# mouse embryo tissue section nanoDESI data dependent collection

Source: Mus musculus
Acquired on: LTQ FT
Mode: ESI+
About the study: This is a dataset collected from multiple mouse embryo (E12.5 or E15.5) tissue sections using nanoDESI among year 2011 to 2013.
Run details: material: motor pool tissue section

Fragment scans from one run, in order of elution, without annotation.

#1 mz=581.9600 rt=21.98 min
* 217.0574   18
* 261.0723   100
* 262.2079   58
* 329.9573   38
* 331.0954   52
* 342.2357   40
* 343.1478   55
* 455.0789   14
* 456.1919   73
* 535.3066   76
* 549.3616   12
* 553.2138   90
* 554.1868   22
* 563.5332   23

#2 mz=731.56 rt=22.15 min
* 445.9244   35
* 449.3390   29
* 471.4355   59
* 545.0135   32
* 547.4316   41
* 548.9900   23
* 585.3720   34
* 671.3770   100
* 673.5187   59
* 684.2781   25
* 686.7854   45
* 703.2085   40
* 712.6476   32
* 714.2722   26

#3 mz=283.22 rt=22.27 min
* 98.0047   5
* 125.9965   4
* 154.0733   3
* 158.0886   60
* 207.1276   10
* 209.0406   28
* 221.0671   3
* 223.0813   5
* 237.1001   100
* 251.0219   28
* 253.1900   40
* 255.1425   37
* 265.2560   6

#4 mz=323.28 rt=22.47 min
* 104.9521   18
* 139.1755   24
* 189.0576   7
* 192.0923   5
* 193.2430   20
* 196.9789   11
* 210.2271   73
* 217.2254   15
* 235.0873   12
* 267.1255   11
* 268.2266   7
* 281.1372   16
* 305.1938   100
* 305.8788   23

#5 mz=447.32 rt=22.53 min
* 141.1146   8
* 266.0062   5
* 267.2736   9
* 288.8297   7
* 341.1645   5
* 342.0823   21
* 343.2527   22
* 361.1534   5
* 389.4521   4
* 413.7570   8
* 429.2226   35
* 430.1601   100
* 431.0414   95
* 432.0076   10

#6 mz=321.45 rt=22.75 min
* 96.9246   11
* 120.9090   7
* 149.1184   5
* 150.9942   7
* 151.9786   14
* 190.9418   17
* 199.2181   22
* 200.1295   12
* 266.2898   6
* 272.1518   12
* 279.2892   29
* 292.9963   11
* 303.1297   100
* 304.3196   20

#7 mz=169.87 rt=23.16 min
* 71.0849   2
* 81.0560   4
* 88.0048   9
* 92.9310   5
* 95.0280   10
* 96.1172   2
* 109.0332   8
* 125.1185   2
* 133.0482   11
* 134.1682   2
* 141.1122   3
* 151.0361   100
* 152.1730   19
* 153.0918   7

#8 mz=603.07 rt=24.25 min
* 305.2627   20
* 477.2378   21
* 498.2250   35
* 528.2092   71
* 529.2379   29
* 530.2869   31
* 543.2502   100
* 544.2554   36
* 556.3143   26
* 557.4335   23
* 574.2653   78
* 575.2653   20
* 584.3298   48
* 585.3865   40

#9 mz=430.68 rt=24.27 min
* 305.1998   7
* 326.1257   15
* 327.1050   2
* 340.1553   3
* 358.2014   4
* 402.2206   100
* 403.1668   20

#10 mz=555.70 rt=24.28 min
* 305.2166   5
* 430.2112   4
* 451.2449   14
* 452.3969   3
* 465.2314   2
* 483.2017   4
* 499.1366   3
* 527.2450   100
* 528.2123   24

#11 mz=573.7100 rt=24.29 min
* 305.2295   27
* 321.2350   21
* 498.2016   29
* 499.2767   26
* 500.2126   30
* 513.3628   28
* 515.4287   35
* 527.1276   21
* 528.1444   100
* 530.3420   28
* 544.3632   75
* 545.3196   53
* 546.3820   51
* 555.3032   28

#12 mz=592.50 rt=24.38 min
* 310.1604   24
* 321.1945   54
* 407.2649   25
* 519.3319   31
* 532.4395   34
* 533.3130   100
* 534.2418   43
* 537.2769   21
* 546.3443   18
* 547.2848   19
* 548.4045   18
* 549.2617   27
* 574.4293   21
* 575.4592   22

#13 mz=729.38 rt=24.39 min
* 428.4838   6
* 545.5105   15
* 604.1931   10
* 605.3190   14
* 641.5118   8
* 654.3314   9
* 669.3978   100
* 670.6410   14
* 671.5312   10
* 674.4965   6
* 685.4075   9
* 700.3199   15
* 710.4319   16
* 711.6965   6

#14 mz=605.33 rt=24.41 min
* 321.1583   30
* 446.2710   14
* 487.4636   12
* 543.8954   18
* 545.1758   93
* 546.4115   38
* 559.4235   25
* 560.3772   22
* 561.2388   26
* 572.3530   16
* 573.5458   16
* 574.3676   14
* 586.6353   61
* 587.5541   100

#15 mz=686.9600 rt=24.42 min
* 403.4502   33
* 503.5153   23
* 597.4429   13
* 625.5123   18
* 626.6877   44
* 627.5191   100
* 628.4945   42
* 641.3904   17
* 643.5385   17
* 655.4009   16
* 657.4980   18
* 667.6290   20
* 668.5922   30
* 669.6278   29

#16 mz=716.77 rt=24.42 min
* 308.2953   25
* 434.3672   15
* 497.4897   18
* 533.4186   16
* 656.6848   54
* 657.4218   100
* 658.3059   31
* 661.4761   30
* 670.5624   15
* 671.4401   21
* 673.5026   16
* 697.6548   18
* 698.6232   22
* 699.6434   24

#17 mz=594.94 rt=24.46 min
* 491.4077   21
* 519.9998   43
* 522.2411   22
* 535.2086   86
* 536.3413   44
* 548.0012   30
* 549.1340   20
* 550.2126   36
* 551.2938   31
* 562.2839   25
* 565.5310   17
* 575.6019   49
* 576.5460   100
* 577.2727   46

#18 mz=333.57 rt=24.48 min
* 202.1060   16
* 207.1900   15
* 240.2731   100
* 260.7968   54
* 262.3210   10
* 275.0131   13
* 276.1632   11
* 286.1466   19
* 287.1747   13
* 288.2258   19
* 301.1487   35
* 302.2360   9
* 315.2181   11
* 316.2354   17

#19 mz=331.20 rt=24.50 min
* 148.0619   7
* 205.0217   15
* 206.1114   51
* 207.1426   17
* 233.8569   6
* 240.2252   100
* 261.0993   17
* 269.3257   8
* 271.1381   5
* 273.3211   6
* 298.1721   9
* 299.9734   8
* 312.3024   15
* 314.3525   10

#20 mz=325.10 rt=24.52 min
* 186.2318   46
* 196.8888   16
* 224.1099   15
* 248.9995   13
* 252.9655   21
* 265.8961   14
* 267.1909   45
* 278.3022   21
* 279.2778   30
* 280.2694   40
* 294.1993   100
* 306.1419   27
* 307.2281   49
* 308.1923   21

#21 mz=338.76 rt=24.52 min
* 175.2096   27
* 192.1855   27
* 213.1000   33
* 262.0558   70
* 264.2636   34
* 278.1171   26
* 280.1619   29
* 292.2424   27
* 294.1727   23
* 306.1992   34
* 310.2519   44
* 319.8951   100
* 321.2209   53
* 330.6564   21

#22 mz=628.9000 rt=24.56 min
* 346.8988   61
* 487.2787   41
* 505.4048   31
* 512.5514   38
* 569.3569   77
* 570.1544   29
* 581.4303   46
* 582.0917   43
* 583.3530   47
* 595.4332   36
* 609.4791   100
* 610.5361   97
* 611.4805   66
* 612.6198   31

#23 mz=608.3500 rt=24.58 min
* 326.3150   99
* 534.1490   38
* 535.2668   30
* 548.2911   28
* 549.3745   100
* 550.5166   24
* 561.4333   24
* 562.2013   25
* 564.2465   30
* 575.3721   24
* 589.0516   30
* 589.8506   37
* 590.7015   40
* 591.5541   38

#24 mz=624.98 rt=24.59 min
* 386.3362   30
* 548.2943   33
* 549.2806   35
* 550.4953   62
* 565.2360   85
* 566.2844   54
* 578.2810   35
* 580.3814   40
* 581.4634   29
* 592.5024   28
* 598.1425   29
* 605.7363   67
* 606.5034   100
* 607.4686   64

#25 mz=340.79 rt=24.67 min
* 123.0363   23
* 136.1288   13
* 157.0262   23
* 197.0993   13
* 224.1475   18
* 248.1943   16
* 250.1629   24
* 265.0584   32
* 266.1205   35
* 281.1863   30
* 294.2677   77
* 302.2337   15
* 322.2888   100
* 324.7029   41

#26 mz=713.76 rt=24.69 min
* 531.5449   12
* 588.3373   32
* 589.3374   19
* 590.4071   10
* 638.3092   18
* 641.1470   9
* 653.2574   42
* 654.3986   27
* 655.3232   100
* 669.3348   11
* 684.2753   11
* 687.3281   16
* 694.4783   11
* 696.4266   12

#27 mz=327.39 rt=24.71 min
* 186.1206   15
* 194.9143   7
* 251.9961   13
* 265.9668   9
* 268.2798   18
* 280.0618   10
* 282.2758   10
* 283.2262   7
* 294.2110   100
* 295.2037   17
* 296.2070   5
* 308.2233   9
* 309.1895   9
* 310.1532   12

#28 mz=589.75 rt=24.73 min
* 307.2285   48
* 321.1394   100
* 431.4881   24
* 457.0758   34
* 529.3579   51
* 530.2074   30
* 531.4718   71
* 543.2567   39
* 544.3754   52
* 545.4234   28
* 561.3516   26
* 570.6349   57
* 571.5165   67
* 572.6301   32

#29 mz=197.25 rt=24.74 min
* 68.9905   6
* 71.9367   30
* 112.9684   14
* 122.9588   2
* 124.9758   27
* 137.1438   5
* 138.1849   5
* 150.0606   5
* 151.1293   4
* 151.9478   13
* 165.1808   4
* 169.0441   8
* 179.1017   100
* 180.1528   11

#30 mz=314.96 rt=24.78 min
* 130.9244   14
* 190.1104   11
* 215.0033   12
* 216.1833   10
* 234.0896   12
* 246.8422   15
* 254.1792   47
* 255.0231   14
* 256.1702   50
* 268.2310   17
* 269.3182   68
* 282.9088   64
* 296.3320   65
* 297.1929   100

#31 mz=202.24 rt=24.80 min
* 77.0192   53
* 87.9624   16
* 91.0105   54
* 93.9144   22
* 108.0571   44
* 110.9899   45
* 140.8935   100
* 154.9907   14
* 157.9779   44
* 169.1087   35
* 171.1749   32
* 183.0806   22
* 184.2201   42
* 185.0612   48

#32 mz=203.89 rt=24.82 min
* 85.0526   16
* 117.0003   2
* 144.1636   8
* 145.1335   100
* 173.1284   3

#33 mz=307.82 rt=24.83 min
* 136.9814   65
* 153.1561   11
* 195.2202   27
* 207.1932   11
* 231.1580   9
* 233.9940   14
* 236.2365   13
* 249.2935   12
* 262.1275   70
* 263.1246   17
* 264.0681   24
* 280.3135   100
* 281.2499   11
* 289.2820   32

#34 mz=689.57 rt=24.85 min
* 407.3995   8
* 505.3384   11
* 507.3098   5
* 614.1213   7
* 614.9906   6
* 629.3055   100
* 630.2888   42
* 631.3562   41
* 644.0512   5
* 647.3745   6
* 662.3990   5
* 670.5664   13
* 671.4941   14
* 672.5251   10

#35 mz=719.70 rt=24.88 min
* 535.4388   14
* 644.3304   14
* 658.4154   12
* 659.3629   100
* 660.4373   45
* 661.4620   68
* 662.4626   12
* 673.4401   9
* 686.3904   12
* 689.8356   10
* 700.3204   30
* 701.3809   25
* 702.6307   13
* 704.9413   10

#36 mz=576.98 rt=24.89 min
* 305.2700   10
* 320.9596   12
* 326.1518   21
* 502.4316   32
* 517.3192   100
* 518.3774   22
* 519.6930   10
* 530.3937   21
* 533.2227   35
* 544.2244   84
* 545.2780   30
* 557.9265   23
* 558.7686   35
* 559.5592   26

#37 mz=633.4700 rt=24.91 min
* 548.5421   34
* 558.3481   73
* 559.5029   34
* 572.6031   53
* 573.3857   92
* 574.2819   73
* 575.5494   40
* 586.3544   31
* 587.6418   40
* 589.5386   30
* 596.8018   40
* 600.5350   29
* 614.4369   100
* 615.4760   62

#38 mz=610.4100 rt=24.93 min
* 477.0550   43
* 484.2851   68
* 519.6098   36
* 533.1710   41
* 534.1360   44
* 535.2038   86
* 536.2655   74
* 551.3677   71
* 563.2645   54
* 564.3405   53
* 577.4949   100
* 591.3187   36
* 592.3902   69
* 594.6434   59

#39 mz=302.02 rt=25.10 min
* 109.0591   7
* 115.8534   5
* 142.9229   5
* 157.0818   7
* 189.1864   8
* 194.9070   10
* 242.2508   6
* 245.2900   5
* 256.1755   12
* 260.2003   4
* 268.2760   9
* 270.2146   6
* 284.2023   100
* 285.2081   16

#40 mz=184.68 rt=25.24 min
* 86.0476   24
* 111.1434   4
* 124.9665   8
* 126.9751   14
* 127.9962   9
* 129.0038   3
* 137.9518   7
* 139.0232   3
* 149.1231   7
* 155.0341   45
* 156.0234   100
* 157.1010   13
* 166.0823   9
* 167.1311   20

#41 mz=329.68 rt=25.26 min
* 148.0327   100
* 181.1013   11
* 189.2255   6
* 205.2462   18
* 238.2451   7
* 261.1344   36
* 267.1246   17
* 269.1149   17
* 271.1525   7
* 284.2312   8
* 301.2610   22
* 311.1279   13
* 312.1389   8
* 313.2081   33

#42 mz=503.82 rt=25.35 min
* 321.1009   21
* 375.2156   25
* 385.1944   24
* 429.4120   28
* 431.3913   23
* 444.4393   45
* 445.2210   76
* 446.1547   85
* 459.1712   23
* 467.1573   29
* 471.4083   30
* 472.3827   29
* 485.2634   100
* 486.5186   41

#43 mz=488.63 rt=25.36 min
* 305.1137   36
* 306.0807   100
* 403.4086   10
* 414.4585   12
* 428.2706   12
* 429.2423   30
* 430.3227   49
* 431.4280   23
* 443.6806   10
* 460.1185   35
* 461.3084   15
* 469.7355   16
* 470.5077   17
* 471.3421   28

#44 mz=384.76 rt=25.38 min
* 275.0536   3
* 293.1436   4
* 294.2978   4
* 321.0241   55
* 339.1290   4
* 349.0303   100
* 349.9888   12
* 367.0634   24

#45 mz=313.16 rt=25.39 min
* 124.1021   32
* 138.1397   18
* 208.1538   18
* 221.8759   87
* 238.1768   60
* 241.2341   28
* 248.2997   24
* 266.1114   30
* 280.1812   100
* 281.2814   85
* 285.1763   20
* 286.2737   17
* 294.1959   70
* 295.2338   29

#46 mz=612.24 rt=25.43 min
* 356.2130   43
* 441.4104   45
* 449.1470   39
* 523.1530   44
* 539.1399   50
* 551.5063   63
* 554.1855   44
* 565.5631   49
* 567.2946   53
* 579.3698   57
* 583.2321   48
* 584.3162   65
* 593.3312   97
* 594.4086   100

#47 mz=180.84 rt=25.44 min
* 68.9536   5
* 88.0562   3
* 91.0621   2
* 100.9631   100
* 101.9100   40
* 102.9978   46
* 106.9830   4
* 122.1326   8
* 123.1291   9
* 148.0292   12
* 163.1464   10
* 164.9151   2
* 167.2018   8
* 168.0797   9

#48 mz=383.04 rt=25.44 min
* 242.1750   6
* 249.8065   7
* 293.1012   11
* 321.1766   56
* 323.1895   7
* 326.0225   5
* 327.1770   32
* 339.3734   7
* 344.1309   4
* 349.1202   100
* 354.3331   5
* 356.3383   4
* 364.3761   6
* 367.2397   6

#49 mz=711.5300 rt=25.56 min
* 402.9190   32
* 413.4054   31
* 427.2609   29
* 428.3258   56
* 429.3236   100
* 473.3656   36
* 665.7448   27
* 678.3267   44
* 679.3877   60
* 680.5161   27
* 683.3132   49
* 684.4363   26
* 693.4095   52
* 694.5979   64

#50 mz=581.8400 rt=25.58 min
* 261.1049   100
* 262.2147   73
* 330.0145   16
* 331.1956   71
* 342.1168   22
* 343.2051   66
* 398.9336   15
* 456.1992   71
* 469.4418   26
* 535.2931   79
* 536.2946   15
* 549.2556   20
* 553.0895   58
* 563.2471   19

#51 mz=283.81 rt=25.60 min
* 97.9153   3
* 126.0294   4
* 158.0543   39
* 205.0200   100
* 207.1311   4
* 209.0740   15
* 236.9997   47
* 238.0346   3
* 251.0623   13
* 253.1325   20
* 255.0402   20
* 265.1925   2

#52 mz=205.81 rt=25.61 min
* 129.1537   26
* 130.0664   22
* 134.9516   31
* 145.0880   19
* 147.0002   73
* 149.0637   39
* 161.0070   16
* 177.0761   100
* 178.2203   25
* 179.0845   12
* 185.0154   14
* 187.1669   65
* 188.1979   51
* 190.8304   40

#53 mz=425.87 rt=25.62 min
* 334.2295   11
* 362.1100   13
* 362.8417   16
* 378.1937   24
* 379.1772   22
* 380.1950   26
* 382.2888   28
* 383.4547   11
* 390.3670   11
* 398.1689   13
* 399.4656   12
* 407.3430   11
* 408.1877   100
* 409.0613   62

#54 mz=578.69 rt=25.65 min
* 328.1119   37
* 430.2261   39
* 436.2886   85
* 437.2735   67
* 518.5935   35
* 519.4380   50
* 520.4615   32
* 532.3344   35
* 533.3960   48
* 535.3334   30
* 545.3575   41
* 546.3231   100
* 547.1613   37
* 561.2147   73

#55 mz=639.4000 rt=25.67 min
* 330.0141   30
* 331.2330   48
* 342.2214   31
* 356.1609   82
* 357.2760   55
* 389.2809   43
* 513.1039   24
* 553.3679   21
* 558.4254   100
* 580.0700   67
* 581.2178   21
* 607.5715   21
* 611.3323   39
* 621.4000   19

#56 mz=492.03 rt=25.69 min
* 302.3355   15
* 349.8723   22
* 375.4583   9
* 377.3094   14
* 381.2562   23
* 391.2698   15
* 431.4775   12
* 433.4268   42
* 459.5068   43
* 460.6543   9
* 463.3473   27
* 464.2491   20
* 473.4477   100
* 474.4971   22

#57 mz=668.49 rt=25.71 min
* 305.1470   40
* 385.2458   100
* 386.2597   19
* 389.1584   29
* 419.2503   8
* 526.1077   9
* 544.2656   32
* 595.3204   8
* 623.4589   11
* 635.4488   11
* 637.4440   7
* 641.3904   33
* 650.3926   8
* 651.4708   9

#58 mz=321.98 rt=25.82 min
* 139.0238   27
* 163.1273   29
* 182.9434   36
* 204.9716   53
* 252.0885   33
* 272.1696   100
* 273.0562   18
* 287.2857   16
* 289.3530   51
* 293.0042   18
* 294.2554   49
* 298.2464   26
* 304.2587   30
* 305.0684   23

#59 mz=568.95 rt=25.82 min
* 421.4893   14
* 426.9462   65
* 427.8683   14
* 435.3070   17
* 457.3473   21
* 498.3442   18
* 505.0032   14
* 506.2769   14
* 511.3787   14
* 524.2488   22
* 537.5647   13
* 541.2250   48
* 542.3665   100
* 551.3821   30

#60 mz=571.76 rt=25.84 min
* 498.2431   34
* 499.2149   48
* 513.4970   35
* 525.2270   35
* 526.3865   44
* 527.3685   46
* 539.3561   29
* 542.3989   52
* 543.3271   100
* 544.2891   52
* 545.3251   42
* 552.2570   54
* 553.3838   83
* 554.4607   72
